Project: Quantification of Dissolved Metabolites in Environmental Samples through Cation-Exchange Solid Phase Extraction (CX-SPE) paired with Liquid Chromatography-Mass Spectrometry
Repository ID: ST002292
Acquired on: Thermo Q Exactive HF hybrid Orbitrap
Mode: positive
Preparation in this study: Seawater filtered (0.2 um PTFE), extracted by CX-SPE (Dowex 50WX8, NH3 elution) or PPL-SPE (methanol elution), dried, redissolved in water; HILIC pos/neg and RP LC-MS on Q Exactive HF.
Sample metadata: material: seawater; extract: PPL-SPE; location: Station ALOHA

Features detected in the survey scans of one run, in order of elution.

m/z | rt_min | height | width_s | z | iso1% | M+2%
334.186 | 2.24 | 9.0e4 | 8 | - | - | -
283.165 | 2.24 | 8.7e4 | 8 | - | - | -
164.071 | 2.24 | 8.7e4 | 15 | - | - | -
197.081 | 2.24 | 8.6e4 | 4 | - | - | -
428.228 | 2.24 | 8.5e4 | 7 | - | - | -
280.154 | 2.24 | 8.5e4 | 8 | - | - | -
300.181 | 2.24 | 8.5e4 | 16 | - | - | -
181.086 | 2.24 | 8.4e4 | 21 | - | - | -
292.138 | 2.24 | 8.4e4 | 8 | - | - | -
412.232 | 2.24 | 8.4e4 | 45 | - | - | -
253.154 | 2.24 | 8.3e4 | 8 | - | - | -
442.207 | 2.24 | 7.4e4 | 9 | - | - | -
412.196 | 2.25 | 1.5e5 | 6 | - | - | -
246.134 | 2.25 | 1.5e5 | 12 | - | - | -
138.055 | 2.25 | 1.5e5 | 7 | - | - | -
358.187 | 2.25 | 1.5e5 | 9 | - | - | -
290.160 | 2.25 | 1.4e5 | 7 | - | - | -
354.155 | 2.25 | 1.4e5 | 8 | - | - | -
400.197 | 2.25 | 1.4e5 | 8 | - | - | -
149.071 | 2.25 | 1.4e5 | 8 | - | - | -
414.212 | 2.25 | 1.4e5 | 5 | - | - | -
268.155 | 2.25 | 1.4e5 | 5 | - | - | -
280.118 | 2.25 | 1.4e5 | 5 | - | - | -
244.118 | 2.25 | 1.4e5 | 5 | - | - | -
386.181 | 2.25 | 1.3e5 | 11 | - | - | -
386.217 | 2.25 | 1.3e5 | 6 | - | - | -
307.129 | 2.25 | 1.3e5 | 5 | - | - | -
339.155 | 2.25 | 1.3e5 | 8 | - | - | -
81.070 | 2.25 | 1.3e5 | 4 | - | - | -
321.145 | 2.25 | 1.3e5 | 7 | - | - | -
372.202 | 2.25 | 1.3e5 | 7 | - | - | -
242.139 | 2.25 | 1.3e5 | 5 | - | - | -
274.128 | 2.25 | 1.3e5 | 7 | - | - | -
283.129 | 2.25 | 1.2e5 | 6 | - | - | -
304.175 | 2.25 | 1.2e5 | 11 | - | - | -
256.118 | 2.25 | 1.2e5 | 6 | - | - | -
98.061 | 2.25 | 1.2e5 | 12 | - | - | -
234.113 | 2.25 | 1.2e5 | 6 | - | - | -
134.071 | 2.25 | 1.2e5 | 6 | - | - | -
346.186 | 2.25 | 1.2e5 | 6 | - | - | -
235.108 | 2.25 | 1.2e5 | 6 | - | - | -
394.187 | 2.25 | 1.2e5 | 8 | - | - | -
396.165 | 2.25 | 1.1e5 | 8 | - | - | -
268.118 | 2.25 | 1.1e5 | 7 | - | - | -
380.172 | 2.25 | 1.1e5 | 8 | - | - | -
258.134 | 2.25 | 1.1e5 | 7 | - | - | -
340.139 | 2.25 | 1.1e5 | 6 | - | - | -
426.211 | 2.25 | 1.1e5 | 8 | - | - | -
328.139 | 2.25 | 1.1e5 | 8 | - | - | -
214.143 | 2.25 | 1.1e5 | 13 | - | - | -
127.087 | 2.25 | 1.1e5 | 12 | - | - | -
221.129 | 2.25 | 1.1e5 | 19 | - | - | -
137.060 | 2.25 | 1.1e5 | 4 | - | - | -
241.118 | 2.25 | 1.0e5 | 9 | - | - | -
410.181 | 2.25 | 1.0e5 | 11 | - | - | -
346.208 | 2.25 | 1.0e5 | 8 | - | - | -
320.171 | 2.25 | 9.9e4 | 12 | - | - | -
264.144 | 2.25 | 9.8e4 | 7 | - | - | -
410.217 | 2.25 | 9.6e4 | 48 | - | - | -
330.192 | 2.25 | 9.4e4 | 11 | - | - | -
323.160 | 2.25 | 9.4e4 | 6 | - | - | -
215.102 | 2.25 | 9.3e4 | 6 | - | - | -
305.150 | 2.25 | 9.2e4 | 10 | - | - | -
254.103 | 2.25 | 9.1e4 | 5 | - | - | -
341.170 | 2.25 | 9.0e4 | 4 | - | - | -
132.102 | 2.25 | 8.9e4 | 12 | - | - | -
87.045 | 2.25 | 8.9e4 | 6 | - | - | -
113.060 | 2.25 | 8.7e4 | 8 | - | - | -
238.144 | 2.25 | 8.2e4 | 31 | - | - | -
128.071 | 2.25 | 7.8e4 | 12 | - | - | -
311.124 | 2.25 | 7.4e4 | 6 | - | - | -
362.181 | 2.25 | 7.2e4 | 9 | - | - | -
234.149 | 2.25 | 7.2e4 | 7 | - | - | -
163.098 | 2.27 | 7.8e4 | 10 | - | - | -
452.214 | 2.29 | 7.5e4 | 4 | - | - | -
89.108 | 2.29 | 6.1e4 | 39 | - | - | -
197.092 | 2.29 | 5.2e4 | 7 | - | - | -
315.192 | 2.30 | 9.3e4 | 6 | - | - | -
184.060 | 2.30 | 4.5e4 | 11 | - | - | -
518.317 | 2.32 | 1.0e5 | 9 | - | - | -
265.095 | 2.32 | 4.2e4 | 21 | - | - | -
154.098 | 2.32 | 3.6e4 | 74 | - | - | -
474.291 | 2.33 | 8.2e4 | 13 | - | - | -
230.248 | 2.33 | 7.1e4 | 41 | - | - | -
505.222 | 2.33 | 6.6e4 | 21 | - | - | -
195.088 | 2.35 | 2.6e4 | 13 | - | - | -
422.184 | 2.37 | 8.0e4 | 84 | - | - | -
119.061 | 2.37 | 6.5e4 | 9 | - | - | -
578.275 | 2.37 | 4.4e4 | 13 | - | - | -
82.066 | 2.37 | 2.8e4 | 7 | - | - | -
91.095 | 2.37 | 2.7e4 | 45 | - | - | -
213.094 | 2.38 | 1.3e5 | 83 | - | - | -
175.097 | 2.38 | 3.4e4 | 70 | - | - | -
102.055 | 2.38 | 3.2e4 | 28 | - | - | -
615.261 | 2.38 | 3.2e4 | 222 | - | - | -
302.181 | 2.38 | 2.6e4 | 32 | - | - | -
656.253 | 2.40 | 5.2e4 | 24 | - | - | -
297.181 | 2.40 | 3.9e4 | 12 | - | - | -
226.211 | 2.40 | 2.8e4 | 6 | - | - | -
248.113 | 2.40 | 2.7e4 | 8 | - | - | -
211.296 | 2.40 | 2.6e4 | 7 | - | - | -
251.223 | 2.40 | 2.3e4 | 7 | - | - | -
212.899 | 2.40 | 2.2e4 | 6 | - | - | -
139.075 | 2.40 | 2.1e4 | 30 | - | - | -
100.087 | 2.43 | 2.4e4 | 4 | - | - | -
84.045 | 2.44 | 3.2e4 | 41 | - | - | -
91.051 | 2.46 | 6.5e4 | 368 | - | - | -
85.040 | 2.46 | 2.5e4 | 20 | - | - | -
366.212 | 2.48 | 2.4e4 | 8 | - | - | -
141.066 | 2.48 | 2.1e4 | 13 | - | - | -
314.160 | 2.48 | 2.1e4 | 8 | - | - | -
317.171 | 2.48 | 1.8e4 | 10 | - | - | -
430.264 | 2.49 | 3.5e4 | 42 | - | - | -
398.125 | 2.49 | 2.6e4 | 8 | - | - | -
141.139 | 2.49 | 2.2e4 | 8 | - | - | -
391.190 | 2.51 | 2.4e4 | 10 | - | - | -
208.170 | 2.51 | 2.4e4 | 7 | - | - | -
540.535 | 2.51 | 2.1e4 | 19 | - | - | -
126.086 | 2.51 | 2.1e4 | 7 | - | - | -
124.040 | 2.51 | 1.9e4 | 8 | - | - | -
61.049 | 2.51 | 1.7e4 | 8 | - | - | -
138.969 | 2.52 | 3.5e4 | 142 | - | - | -
318.155 | 2.52 | 2.4e4 | 7 | - | - | -
186.149 | 2.52 | 2.3e4 | 17 | - | - | -
164.067 | 2.54 | 2.7e4 | 11 | - | - | -
439.210 | 2.54 | 2.3e4 | 9 | - | - | -
283.175 | 2.54 | 2.3e4 | 8 | - | - | -
201.124 | 2.54 | 2.3e4 | 16 | - | - | -
129.102 | 2.55 | 8.3e4 | 12 | - | - | -
99.092 | 2.55 | 6.9e4 | 86 | - | - | -
142.098 | 2.55 | 4.4e4 | 43 | - | - | -
100.087 | 2.55 | 4.1e4 | 5 | - | - | -
114.067 | 2.55 | 3.2e4 | 137 | - | - | -
105.074 | 2.55 | 2.9e4 | 28 | - | - | -
89.072 | 2.57 | 5.9e4 | 22 | - | - | -
210.058 | 2.57 | 3.7e4 | 160 | - | - | -
226.211 | 2.57 | 2.7e4 | 14 | - | - | -
82.066 | 2.57 | 2.3e4 | 9 | - | - | -
96.056 | 2.59 | 7.4e4 | 12 | - | - | -
112.062 | 2.59 | 7.0e4 | 16 | - | - | -
126.078 | 2.59 | 4.3e4 | 45 | - | - | -
108.045 | 2.59 | 2.4e4 | 8 | - | - | -
198.185 | 2.59 | 2.0e4 | 11 | - | - | -
164.082 | 2.60 | 2.6e4 | 17 | - | - | -
97.051 | 2.60 | 2.3e4 | 7 | - | - | -
283.165 | 2.60 | 1.9e4 | 12 | - | - | -
613.245 | 2.60 | 1.8e4 | 7 | - | - | -
202.180 | 2.62 | 3.3e4 | 25 | - | - | -
224.100 | 2.62 | 2.4e4 | 15 | - | - | -
131.082 | 2.63 | 3.4e4 | 29 | - | - | -
326.181 | 2.63 | 2.7e4 | 22 | - | - | -
158.096 | 2.63 | 2.5e4 | 67 | - | - | -
132.056 | 2.63 | 2.1e4 | 11 | - | - | -
163.087 | 2.63 | 2.0e4 | 18 | - | - | -
191.092 | 2.65 | 3.6e4 | 28 | - | - | -
161.096 | 2.65 | 2.5e4 | 29 | - | - | -
276.144 | 2.65 | 2.2e4 | 10 | - | - | -
277.155 | 2.66 | 2.6e4 | 20 | - | - | -
220.170 | 2.66 | 2.4e4 | 10 | - | - | -
708.511 | 2.66 | 1.9e4 | 5 | - | - | -
324.077 | 2.68 | 3.5e4 | 88 | - | - | -
267.155 | 2.68 | 3.1e4 | 18 | - | - | -
366.211 | 2.68 | 2.6e4 | 21 | - | - | -
253.191 | 2.70 | 5.7e4 | 34 | - | - | -
98.097 | 2.70 | 3.8e4 | 135 | - | - | -
311.160 | 2.70 | 2.3e4 | 6 | - | - | -
100.051 | 2.70 | 2.0e4 | 8 | - | - | -
67.030 | 2.70 | 1.9e4 | 14 | - | - | -
133.086 | 2.70 | 1.7e4 | 7 | - | - | -
231.084 | 2.71 | 5.5e4 | 24 | - | - | -
398.125 | 2.73 | 3.1e4 | 18 | - | - | -
208.170 | 2.73 | 2.6e4 | 21 | - | - | -
202.217 | 2.73 | 2.3e4 | 22 | - | - | -
188.092 | 2.73 | 2.2e4 | 13 | - | - | -
318.300 | 2.73 | 2.0e4 | 7 | - | - | -
162.033 | 2.74 | 5.3e4 | 10 | - | - | -
590.064 | 2.74 | 4.0e4 | 35 | - | - | -
255.163 | 2.74 | 3.4e4 | 20 | - | - | -
188.128 | 2.74 | 2.3e4 | 11 | - | - | -
244.133 | 2.74 | 2.3e4 | 8 | - | - | -
212.899 | 2.74 | 2.0e4 | 13 | - | - | -
114.055 | 2.76 | 2.5e4 | 26 | - | - | -
512.503 | 2.76 | 2.4e4 | 21 | - | - | -
294.134 | 2.76 | 2.1e4 | 8 | - | - | -
265.155 | 2.76 | 1.7e4 | 6 | - | - | -
178.159 | 2.77 | 3.8e4 | 37 | - | - | -
146.060 | 2.77 | 3.0e4 | 19 | - | - | -
135.055 | 2.77 | 2.8e4 | 20 | - | - | -
120.081 | 2.77 | 2.7e4 | 25 | - | - | -
680.480 | 2.77 | 2.7e4 | 23 | - | - | -
212.164 | 2.77 | 2.2e4 | 13 | - | - | -
663.453 | 2.77 | 2.0e4 | 16 | - | - | -
137.082 | 2.79 | 4.5e4 | 25 | - | - | -
158.118 | 2.79 | 2.4e4 | 13 | - | - | -
416.214 | 2.79 | 2.2e4 | 7 | - | - | -
165.055 | 2.79 | 2.2e4 | 13 | - | - | -
180.113 | 2.79 | 2.1e4 | 13 | - | - | -
115.123 | 2.80 | 5.2e4 | 214 | - | - | -
100.087 | 2.80 | 2.5e4 | 16 | - | - | -
391.190 | 2.80 | 2.4e4 | 18 | - | - | -
